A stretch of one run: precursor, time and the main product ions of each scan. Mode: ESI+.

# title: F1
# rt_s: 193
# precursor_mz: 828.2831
#M/Z;intensity
106.0697;276
107.0729;190
107.0914;99
160.0449;175
174.0531;193
185.0859;102
186.0381;88
191.0805;170
192.0516;261
194.0446;91
221.0787;119
244.0960;94
281.1000;80
291.0892;80
305.1008;156
333.0936;80
348.1556;88
349.0686;91
350.1142;1000
350.2060;84
351.1195;99
351.1638;96
352.1081;106
353.0893;122
359.7183;84
372.0909;94
397.1109;84
411.0317;96
432.6644;107
447.1351;88
467.1692;83
501.1642;149
529.1995;81
535.0981;80
714.8773;88
794.1206;102

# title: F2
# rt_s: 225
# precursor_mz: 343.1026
#M/Z;intensity
90.0249;153
95.0578;249
97.0330;145
99.0496;151
110.0429;102
119.0875;120
120.0590;137
122.0426;235
131.0001;106
131.0501;108
136.0901;125
137.0616;118
138.0307;112
140.0472;125
140.9914;112
145.1045;112
151.0535;118
151.1105;133
152.9928;112
153.0569;349
154.0592;120
155.1319;112
163.0742;137
169.0552;130
171.0667;110
171.1213;131
181.0511;1000
182.0541;211
197.0499;145
218.0689;112
221.1531;118
225.1051;106
245.0665;112
248.0880;114
323.1488;118
323.1773;135

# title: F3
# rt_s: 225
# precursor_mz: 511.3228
#M/Z;intensity
50.0081;33
92.0637;43
96.8679;33
107.0917;31
112.0138;37
137.0704;32
146.8381;32
148.1247;34
151.0403;52
151.1128;45
155.0763;36
181.0531;120
184.0746;33
191.1129;33
195.0849;39
197.0471;33
243.0573;30
249.1466;61
266.7939;31
267.0894;54
267.1579;1000
268.0388;32
268.1604;208
269.0819;38
273.0740;31
295.1295;30
323.0487;34
325.0872;47
395.0981;35
431.1782;35
509.2237;51

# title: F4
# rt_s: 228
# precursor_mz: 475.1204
#M/Z;intensity
47.9028;83
129.0597;118
133.0669;77
135.0877;88
137.0632;82
157.0713;97
170.0748;86
175.0752;115
177.0507;80
181.0579;77
193.0852;78
195.0874;99
211.0749;83
233.0760;140
235.1304;89
235.7709;78
264.1119;93
265.1430;88
267.1216;82
267.1564;1000
268.1584;141
277.1455;121
279.1777;104
283.1197;110
287.1688;91
293.0803;89
295.1564;102
295.1940;91
301.0940;82
303.1048;82
309.1774;94
360.1788;94
404.0937;77
451.1293;83
458.1949;107
459.1485;80

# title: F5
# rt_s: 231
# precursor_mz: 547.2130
#M/Z;intensity
46.9624;84
87.0549;87
119.0721;102
125.0626;110
127.0846;119
135.0853;90
137.0645;87
153.0565;116
195.1012;98
223.0872;93
225.0719;95
225.1166;98
225.1465;89
230.9156;78
233.0830;84
260.1052;87
265.1336;110
267.1558;93
304.0571;83
307.1526;131
307.1847;86
312.9249;86
329.1252;78
335.1841;78
337.1172;87
337.1709;78
339.1404;83
340.1794;83
341.1810;78
343.1335;114
344.0251;78
364.1734;108
381.9874;84
389.1263;98
408.1837;128
547.2084;1000

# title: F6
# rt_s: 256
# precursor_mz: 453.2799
#M/Z;intensity
131.0931;86
137.1022;88
140.0724;95
147.0450;85
153.0946;100
163.0866;89
180.0653;86
183.0570;85
187.8373;91
191.0243;92
193.0878;88
197.0885;92
197.1136;88
205.0821;85
230.1398;101
238.0868;106
246.0970;112
248.9805;89
250.1246;101
251.0486;92
251.1313;189
265.1464;89
273.1531;97
289.1323;92
290.8722;88
301.1258;98
319.1476;92
324.1386;106
327.9576;91
335.1968;118
375.1224;91
395.2474;92
433.2517;103
435.2645;178
451.2653;423
453.2851;1000

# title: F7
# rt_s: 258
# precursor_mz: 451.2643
#M/Z;intensity
109.0710;136
111.0856;132
125.0625;155
137.0607;144
161.0974;134
165.0853;125
171.1026;136
181.1444;142
184.0695;117
205.0307;134
207.1138;113
207.1452;123
209.0061;140
211.1670;130
212.0894;125
213.1241;136
216.0330;151
225.1134;134
246.9958;134
267.1497;180
269.1490;123
273.0897;155
277.1418;134
287.0437;130
300.1045;119
308.1711;117
316.0690;125
321.0324;117
365.1638;113
407.2360;121
433.2252;132
433.2625;205
435.2793;125
449.1960;117
449.2448;149
451.2634;1000

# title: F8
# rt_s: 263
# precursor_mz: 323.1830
#M/Z;intensity
93.0370;109
95.0920;131
107.0567;118
117.0744;140
120.9755;109
121.0695;118
121.9986;120
123.1099;131
130.0689;162
131.0501;105
134.0986;127
147.0838;149
150.9735;114
151.1128;138
153.0985;136
155.0897;144
167.0170;120
168.9363;140
171.1161;120
175.0307;125
189.0109;123
190.1413;116
196.0856;171
204.9772;171
211.0808;140
214.0688;116
229.0650;138
235.1641;120
237.0915;120
243.0541;127
251.1531;112
267.0666;112
282.8735;153
289.1430;144
306.1826;116
323.1788;1000

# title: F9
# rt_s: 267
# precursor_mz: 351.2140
#M/Z;intensity
106.0717;123
107.0874;107
114.0421;117
119.0699;103
119.0916;128
123.0479;109
135.0045;101
135.0854;101
143.0734;109
150.0491;107
154.0787;105
155.0004;119
160.0490;138
161.0370;144
162.0121;107
173.0480;125
178.9415;142
186.1196;109
186.9585;113
191.0054;107
199.0665;123
205.1277;101
208.0964;107
218.0040;115
218.0773;109
230.1188;107
233.1502;126
237.0238;121
240.0971;125
261.8457;113
278.0826;128
306.1821;128
333.2056;210
349.1948;261
349.2397;224
351.2133;1000

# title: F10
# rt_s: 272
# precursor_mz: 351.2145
#M/Z;intensity
87.0328;54
93.0701;58
106.0682;62
106.0862;77
107.0896;113
109.1066;53
120.0873;55
125.0028;54
137.0983;57
139.0791;68
141.0032;75
144.9988;82
145.0683;56
147.1138;55
153.9458;57
157.0515;66
160.0449;63
169.0784;54
171.1031;61
187.1926;53
192.1365;51
194.1005;53
229.1703;51
241.0749;87
249.1850;55
259.0520;64
262.0488;58
266.0995;52
291.9689;65
304.8727;69
307.1399;51
310.1572;60
310.9558;58
333.2020;95
349.1958;138
351.2150;1000

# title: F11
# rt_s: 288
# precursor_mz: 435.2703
#M/Z;intensity
75.9261;147
109.1023;190
123.0480;161
133.1082;172
135.0858;142
143.1115;190
147.1270;145
155.0822;172
173.0115;214
174.1061;161
175.0406;166
181.1206;147
195.0985;225
205.0937;142
206.0855;164
210.0785;137
214.1210;134
221.0937;185
227.1973;169
241.0900;166
251.1812;134
261.1110;174
275.1602;164
277.1356;172
291.0115;174
293.1722;137
319.1490;153
331.1262;150
372.8278;137
376.3134;145
377.2206;236
414.7158;193
419.2811;158
433.2122;172
433.2536;601
435.2683;1000

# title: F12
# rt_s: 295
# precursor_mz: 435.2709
#M/Z;intensity
97.1068;104
105.0468;128
120.0918;132
135.0857;96
136.9379;106
137.0612;148
158.0597;102
161.1005;168
162.0708;100
163.1142;106
168.0798;102
179.1095;104
213.1126;120
228.1306;108
235.0669;142
235.0882;110
241.1276;112
255.0209;98
261.1072;106
264.1448;98
280.9648;136
315.1485;118
319.1505;256
337.0346;124
339.1582;114
348.2272;108
376.0635;150
377.2312;146
377.2385;98
379.1615;114
399.2462;106
401.2147;148
417.1978;130
417.2263;176
433.2132;112
435.2711;1000

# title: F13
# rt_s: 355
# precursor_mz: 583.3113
#M/Z;intensity
85.0711;153
88.0818;136
93.0748;114
123.0868;116
143.1085;122
145.1043;118
153.0913;236
171.1059;114
177.0432;159
197.0715;114
211.0944;130
213.1163;281
227.1259;141
231.1247;122
233.0780;120
265.1020;122
267.0767;161
267.1515;114
283.0812;157
286.1329;116
292.0814;132
293.1423;116
313.2811;153
322.2065;114
347.1190;124
377.1554;145
395.2073;362
397.2282;143
399.1907;128
409.2170;229
423.2022;172
437.2220;136
547.2850;116
554.7368;116
579.3448;124
583.3092;1000

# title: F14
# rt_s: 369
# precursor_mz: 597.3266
#M/Z;intensity
97.1047;113
111.0882;109
117.0618;109
120.0898;111
122.0714;113
123.0418;109
123.0815;111
125.0653;109
125.0978;147
143.0764;113
159.1213;107
171.1035;200
176.9562;156
193.0873;115
194.1536;109
195.0992;135
211.0992;218
223.1683;113
224.1463;118
280.1594;120
289.1843;156
331.9707;140
351.1998;131
353.2011;124
355.0527;111
371.1652;113
377.2793;109
387.2404;187
409.2202;478
410.2203;396
437.2279;165
438.2010;125
594.3516;109
595.3027;113
595.3527;169
597.3260;1000

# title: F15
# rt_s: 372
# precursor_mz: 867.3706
#M/Z;intensity
110.0823;31
177.0559;30
225.0659;35
336.0417;40
437.1957;75
438.1928;63
439.2055;32
449.2545;41
453.1643;1000
453.2723;37
454.1711;178
454.2502;30
455.1714;113
456.1687;45
456.2321;34
573.5110;32

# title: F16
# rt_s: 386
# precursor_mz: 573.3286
#M/Z;intensity
81.0927;177
82.0802;107
95.0959;152
97.1087;109
100.8779;126
125.0993;117
135.1272;141
151.1177;113
153.0936;109
157.0914;109
163.1098;139
171.1042;190
179.1014;115
189.1180;207
199.1061;117
203.1145;135
213.1148;162
215.1434;120
227.1296;380
239.1498;158
241.1767;109
246.0602;117
261.1079;175
271.1623;139
273.1069;132
287.1354;109
291.1272;147
315.0952;111
337.1041;1000
367.1998;111
373.1661;141
384.2193;158
385.2274;111
387.2484;128
401.2223;141
477.2702;111

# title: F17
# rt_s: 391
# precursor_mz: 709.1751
#M/Z;intensity
127.1071;63
153.1377;66
166.9398;73
180.1215;64
185.0582;81
191.1539;78
192.1087;75
209.1128;65
213.1071;62
269.1983;68
299.2343;69
307.2650;67
311.7587;75
335.2262;64
337.1043;1000
338.1096;268
338.2026;74
355.1863;63
364.2191;74
369.2401;65
371.2520;63
380.2568;64
391.0512;77
393.0359;64
393.1941;82
393.2068;70
394.2368;68
408.2200;75
409.0535;131
410.0525;77
411.2297;66
423.1867;63
435.2654;62
451.0744;63
639.0098;66
684.2468;64

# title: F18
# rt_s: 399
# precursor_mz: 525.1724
#M/Z;intensity
101.0557;64
105.0406;69
109.1150;75
119.0909;83
135.0903;64
139.0815;65
153.0863;70
159.1159;78
161.1004;68
165.1292;73
171.0980;64
175.1465;62
195.0982;84
207.1116;63
233.0778;115
237.1192;68
241.1707;81
242.2833;63
242.9551;63
260.1667;81
286.1562;68
289.1378;67
293.2306;92
313.1718;77
314.9578;62
315.2401;71
317.1417;65
317.2479;64
334.0886;67
339.2166;70
359.2557;67
361.1949;63
397.2427;71
403.1240;83
523.3104;74
525.1718;1000

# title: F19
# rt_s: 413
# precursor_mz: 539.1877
#M/Z;intensity
83.0826;110
105.0731;107
113.0765;93
123.0503;131
124.9583;107
128.0636;99
135.0809;127
151.1176;112
153.0911;108
164.9350;112
171.1030;110
189.0218;97
193.1213;112
206.0856;108
216.8552;97
222.9153;107
233.0776;97
238.0014;122
265.2213;125
269.2050;108
274.2149;108
291.2322;108
293.2133;112
299.2173;95
315.1445;116
319.1801;110
353.2411;95
365.1380;136
369.2213;116
371.1658;120
379.1996;101
395.1453;118
399.2399;206
417.1707;110
495.2623;146
539.1849;1000

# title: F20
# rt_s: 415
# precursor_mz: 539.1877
#M/Z;intensity
91.0595;60
107.0917;81
109.1090;64
113.0407;61
125.0006;59
125.0979;167
136.8867;67
149.1353;63
171.1006;57
175.1202;71
193.0165;70
195.1127;55
206.1572;80
213.0116;61
223.1029;61
228.1214;58
233.1901;60
235.1978;78
237.1559;65
251.2005;74
263.1764;61
269.2151;72
295.1159;70
304.6889;71
315.2718;64
325.1745;68
329.1655;62
347.1072;74
351.1710;72
394.2334;65
397.0922;60
399.2294;71
415.1457;62
495.2141;64
519.3145;71
539.1873;1000

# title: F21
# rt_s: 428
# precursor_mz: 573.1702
#M/Z;intensity
89.0712;105
101.1135;77
103.0817;115
109.1044;75
121.0661;112
133.0692;84
141.1370;91
178.0387;80
181.1179;106
187.1081;105
191.9627;100
193.1319;78
205.1193;75
231.1453;80
233.0828;81
239.1464;84
247.2018;78
297.1713;81
302.1608;78
305.2055;208
305.2543;88
306.2131;82
318.2041;85
319.0841;87
321.6885;87
333.1295;77
381.0853;93
400.2509;93
430.6701;100
449.2061;84
451.1280;94
475.1433;81
497.9376;100
548.5959;90
557.2196;81
573.1699;1000

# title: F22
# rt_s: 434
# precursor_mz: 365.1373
#M/Z;intensity
48.9373;54
78.0486;69
95.0513;63
105.0385;135
106.0391;74
121.0958;56
141.1001;48
149.0261;60
163.0778;94
164.0785;63
164.9862;52
170.8718;50
175.0913;47
184.9827;77
193.1076;58
196.0439;48
201.0998;74
232.0623;66
241.1984;75
243.1011;69
247.0934;69
265.2119;41
282.8770;62
297.1786;54
307.8197;54
309.0241;67
319.1414;55
319.2372;48
324.3470;65
328.7978;41
329.2088;41
331.1738;39
350.1325;44
363.1583;36
363.2611;37
365.1346;1000

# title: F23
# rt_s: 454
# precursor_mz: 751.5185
#M/Z;intensity
89.0694;85
91.0614;79
147.1104;85
159.1133;81
161.1230;71
164.9303;74
167.1121;69
209.0929;94
211.0491;79
225.0991;64
243.0820;67
245.0571;69
249.1285;67
265.1696;89
275.1473;80
293.2066;76
313.1821;70
330.0026;67
339.1651;75
371.2218;108
375.1347;83
375.2117;65
379.8504;116
417.2949;80
423.3181;70
447.2622;85
478.0210;71
497.1001;78
513.3679;75
524.0977;69
565.3533;79
581.3745;74
598.3293;70
612.4050;70
749.4693;74
751.5179;1000

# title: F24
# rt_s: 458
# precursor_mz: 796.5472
#M/Z;intensity
89.0639;108
99.1249;75
129.0939;75
132.9939;88
133.0902;75
169.1252;69
175.1204;95
177.1702;78
222.1151;82
237.1163;70
239.1900;73
245.1975;72
262.9090;72
269.1370;72
280.1391;82
283.1682;69
293.2410;73
331.2211;88
339.0667;86
391.2320;82
418.0957;79
433.1416;69
457.1541;91
462.3455;79
527.2385;105
549.1002;73
633.3708;97
663.4457;76
665.2083;86
714.0244;100
757.4293;79
760.5070;91
762.5037;108
764.4480;70
793.6044;70
796.5460;1000

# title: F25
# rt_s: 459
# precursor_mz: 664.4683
#M/Z;intensity
113.1380;117
168.1134;92
184.0783;93
192.0072;108
202.0397;83
209.1535;100
219.1331;102
243.0700;105
247.1499;93
265.0535;92
280.2023;95
284.8912;93
285.0613;102
285.1989;115
295.0171;83
298.8088;102
311.1280;102
320.1438;103
323.2587;90
337.1101;97
351.1788;93
352.1853;97
353.3087;83
355.2321;83
370.2233;100
371.2299;87
385.1720;112
427.2335;102
519.2766;105
543.6313;117
567.2226;88
599.4441;90
627.3021;88
659.2029;123
661.4465;118
664.4673;1000

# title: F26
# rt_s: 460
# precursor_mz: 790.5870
#M/Z;intensity
89.0654;153
91.0917;156
111.1226;162
113.1357;136
115.0422;132
117.0992;138
118.1003;138
129.0576;145
131.0726;235
133.0899;1000
135.1123;164
147.8152;143
172.9750;147
177.1172;551
178.1149;214
183.2160;320
184.0767;823
190.0590;179
265.1628;194
266.1750;164
271.2658;203
283.1744;136
289.3255;136
291.2322;253
309.2266;136
315.2871;296
318.2079;153
354.2133;134
434.2337;145
435.2477;140
444.2614;151
485.2888;153
573.5024;151
774.5689;250
788.6169;307
790.5889;417

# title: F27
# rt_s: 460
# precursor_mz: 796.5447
#M/Z;intensity
98.1122;167
142.9544;138
164.9352;146
165.1291;135
179.8549;133
184.1374;188
195.9659;146
222.8738;130
253.0499;133
255.1666;135
263.1987;135
283.1142;151
284.8662;138
291.2255;135
315.2928;194
318.0802;154
379.2152;151
399.1186;141
401.7718;178
429.1578;157
437.0052;157
445.1333;135
470.3721;170
474.2819;167
504.3146;157
515.2837;138
535.2785;154
619.4694;180
626.3655;149
701.4111;146
757.4116;141
792.6216;146
793.2150;149
793.4162;154
793.5781;207
796.5488;1000

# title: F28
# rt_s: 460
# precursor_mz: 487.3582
#M/Z;intensity
133.0877;90
143.0903;80
172.9724;142
173.1393;132
177.1170;98
191.1018;116
198.1004;86
202.0309;80
233.0746;84
234.1288;122
235.1336;88
239.9157;140
241.1304;116
243.1068;88
251.1751;82
257.0402;98
259.1447;90
281.1877;94
300.1740;94
302.1576;106
311.2993;80
324.0497;92
331.1808;102
342.2103;100
347.1481;96
375.2001;84
384.4511;110
386.2461;106
388.3233;86
394.2134;110
401.2620;82
417.3882;88
420.2317;106
421.1898;90
461.9303;82
487.3599;1000

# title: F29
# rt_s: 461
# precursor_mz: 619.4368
#M/Z;intensity
111.0459;47
133.0884;61
186.0816;47
189.1091;40
222.8858;47
255.2806;48
263.1275;53
282.3284;44
283.0838;42
288.2476;46
310.1742;38
317.2019;53
318.2075;37
319.2207;49
320.2308;71
321.2375;46
323.2483;122
331.2165;38
337.1651;40
343.2256;39
344.2427;47
350.2769;50
358.1970;45
361.2697;38
367.1688;40
389.1969;44
405.7375;47
407.2404;39
453.3526;45
503.1317;39
514.2863;38
548.3629;42
597.3417;50
598.8439;40
600.8010;44
619.4403;1000

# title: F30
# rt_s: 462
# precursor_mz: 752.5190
#M/Z;intensity
123.0876;73
123.1207;90
129.1048;75
134.0915;77
157.1260;77
171.1028;93
172.1340;71
183.1405;82
191.1071;75
195.0651;104
219.1795;86
227.1373;78
264.1183;74
268.9993;78
288.2037;82
306.2100;85
351.3007;91
365.2516;70
370.6699;85
379.2108;81
385.1759;99
387.1642;77
413.2677;75
429.3065;79
448.4016;83
449.1806;81
453.2553;75
467.3328;71
478.2723;83
483.5469;83
549.1824;74
581.3209;74
715.2712;83
748.3946;75
749.4478;79
752.5180;1000

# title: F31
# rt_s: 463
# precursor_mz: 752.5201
#M/Z;intensity
107.9738;137
113.1378;140
134.0916;130
149.1352;140
151.0786;148
164.9248;140
175.1149;148
177.1190;194
179.1173;145
229.7604;161
263.1987;145
283.2246;145
283.2681;135
303.2337;145
307.3035;137
317.1485;137
322.3309;189
364.8419;135
365.1379;135
377.1470;132
412.8804;161
429.1249;137
429.2196;143
455.2683;200
457.2512;137
465.3244;179
474.2948;148
533.4543;200
539.2825;137
547.3492;148
570.3364;150
657.7634;135
709.3566;135
731.4175;189
747.2322;153
752.5124;1000

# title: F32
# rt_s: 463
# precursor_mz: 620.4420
#M/Z;intensity
133.0877;99
134.0939;101
189.0109;93
211.1415;137
217.2008;87
222.8946;82
227.2275;91
251.1625;82
255.2078;96
267.1185;77
287.1522;107
307.1502;82
315.1833;99
319.2228;82
319.9655;80
320.1433;103
321.2005;88
321.2394;262
323.2507;91
323.9710;90
333.2045;91
336.8298;85
339.2200;82
349.2364;84
350.2550;85
379.2771;80
401.2659;79
434.9175;87
436.2202;80
499.1052;87
527.2103;90
528.2332;88
601.3574;82
614.6550;95
617.4054;84
620.4417;1000

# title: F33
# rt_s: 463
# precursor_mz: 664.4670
#M/Z;intensity
123.1209;99
125.0694;106
129.0576;108
164.9277;84
207.1801;106
227.1286;83
229.0409;123
243.1130;138
281.1310;81
293.2337;88
297.0790;101
313.1293;88
343.2260;111
349.2686;84
364.2536;103
364.3143;93
365.2406;91
366.1796;98
366.2366;96
366.3127;88
369.1946;86
373.2620;91
380.8893;81
382.1434;101
389.2797;125
393.2313;88
401.2102;88
401.2779;86
537.5851;99
578.9517;89
609.3391;128
661.4493;130
661.9760;103
662.3533;150
662.4518;104
664.4695;1000

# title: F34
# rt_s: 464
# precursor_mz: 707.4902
#M/Z;intensity
89.0637;35
138.0681;26
161.0749;27
175.0805;25
184.0779;27
189.1146;27
193.0438;34
204.0929;33
227.0296;26
227.1014;29
229.1400;30
230.1702;27
233.0926;34
236.1617;33
272.1416;26
282.0781;25
295.1940;28
299.2597;30
303.1909;25
320.7729;26
321.2216;27
343.2147;27
344.2171;28
344.9292;31
363.1956;28
380.2192;25
437.1786;30
451.5178;28
474.2425;31
485.3191;25
513.0476;29
514.2820;38
572.2602;27
637.3627;27
705.4036;44
707.4884;1000

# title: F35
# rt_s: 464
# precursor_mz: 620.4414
#M/Z;intensity
85.0709;120
112.1273;103
133.0899;118
164.9328;124
174.1140;107
187.0972;110
201.1333;114
235.1334;126
249.1470;137
254.1164;114
277.1786;118
284.8828;103
307.2266;114
315.1972;126
318.2147;118
320.2213;135
321.2330;128
322.2343;131
323.1756;116
324.2570;147
326.3077;131
333.2420;173
334.2116;103
335.0406;120
336.1367;131
337.1981;131
345.2115;124
349.2659;110
350.3068;114
379.1529;122
385.2932;135
391.7463;122
402.2697;105
453.2936;135
501.3322;118
620.4391;1000

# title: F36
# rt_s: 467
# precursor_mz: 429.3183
#M/Z;intensity
86.1027;59
98.9931;80
110.1057;58
121.1113;50
132.1037;56
135.0835;67
146.0613;77
153.0521;61
172.0355;48
180.1860;42
184.0784;52
199.0027;66
221.0884;52
223.0642;47
235.0183;46
239.0703;44
247.1375;73
255.1353;54
263.0606;44
274.9105;49
289.1706;51
293.2547;53
317.1740;57
324.3252;183
325.3327;90
327.0839;47
330.1512;54
341.8177;40
344.9154;40
345.2367;51
371.1956;48
372.4529;44
373.2183;52
393.3464;54
413.2852;41
429.3186;1000

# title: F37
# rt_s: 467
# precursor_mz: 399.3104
#M/Z;intensity
48.0530;106
95.0906;113
118.0747;66
133.8963;55
135.1228;96
137.1335;98
153.0717;72
163.0238;147
164.9302;132
165.0860;79
176.9957;87
177.1703;162
213.0516;125
229.0444;77
233.1843;89
240.8747;94
263.0961;89
283.1416;109
285.2628;83
294.3007;74
296.2961;128
297.3092;66
301.0466;55
322.1388;70
327.1494;109
329.2165;77
337.1881;87
340.3602;68
341.2115;74
343.2598;72
344.2144;74
352.3608;79
364.3871;98
384.3233;100
396.0120;132
399.3089;1000

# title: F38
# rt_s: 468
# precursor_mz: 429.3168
#M/Z;intensity
126.0828;104
133.0899;51
133.9949;59
164.9426;52
165.0089;60
211.1125;52
213.1187;45
220.0870;74
222.1294;49
247.2025;43
259.1605;56
288.1465;46
297.1200;58
301.0630;45
301.1803;46
312.2820;50
324.3223;101
327.1090;88
337.2748;43
343.1890;74
343.2295;78
343.8964;63
357.1822;64
357.2235;54
361.2586;47
370.3181;68
371.1755;49
372.1067;84
372.1910;50
385.2620;47
387.1762;63
387.2662;43
388.3505;47
391.1053;55
421.9487;45
429.3174;1000

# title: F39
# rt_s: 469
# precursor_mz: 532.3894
#M/Z;intensity
91.0594;80
111.0941;100
130.0938;80
164.9312;155
175.1410;85
190.0973;62
195.8767;65
207.0255;81
207.1055;62
215.1344;57
216.1503;57
220.9992;58
253.1478;58
261.1032;57
267.1184;57
280.1566;96
295.1087;58
296.8151;71
299.1862;61
307.2197;70
321.2353;74
333.1913;69
338.1771;71
347.2035;58
366.3315;69
403.2950;87
415.2585;61
415.5016;100
417.2011;54
434.2293;69
460.8156;56
515.2879;62
529.3802;80
530.1122;129
530.2816;61
532.3884;1000

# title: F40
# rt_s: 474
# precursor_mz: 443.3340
#M/Z;intensity
86.1025;30
95.0880;27
109.1065;38
113.1441;28
118.1262;44
121.1027;32
137.0609;31
142.9499;40
143.0854;39
166.0293;28
168.0898;31
172.0246;32
172.0872;30
199.0358;35
213.0026;34
219.1414;36
226.1469;29
250.1333;32
258.1886;30
261.9971;30
286.1827;34
289.1191;52
291.0862;45
291.1812;44
303.2225;36
307.2336;40
331.2167;33
335.2445;35
343.1583;45
346.2374;30
355.2238;41
377.8265;33
385.2269;31
427.7051;29
441.2203;35
443.3326;1000

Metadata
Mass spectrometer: maXis
Method: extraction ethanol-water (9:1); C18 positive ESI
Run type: blank
Title: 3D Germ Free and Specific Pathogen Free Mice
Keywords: mouse
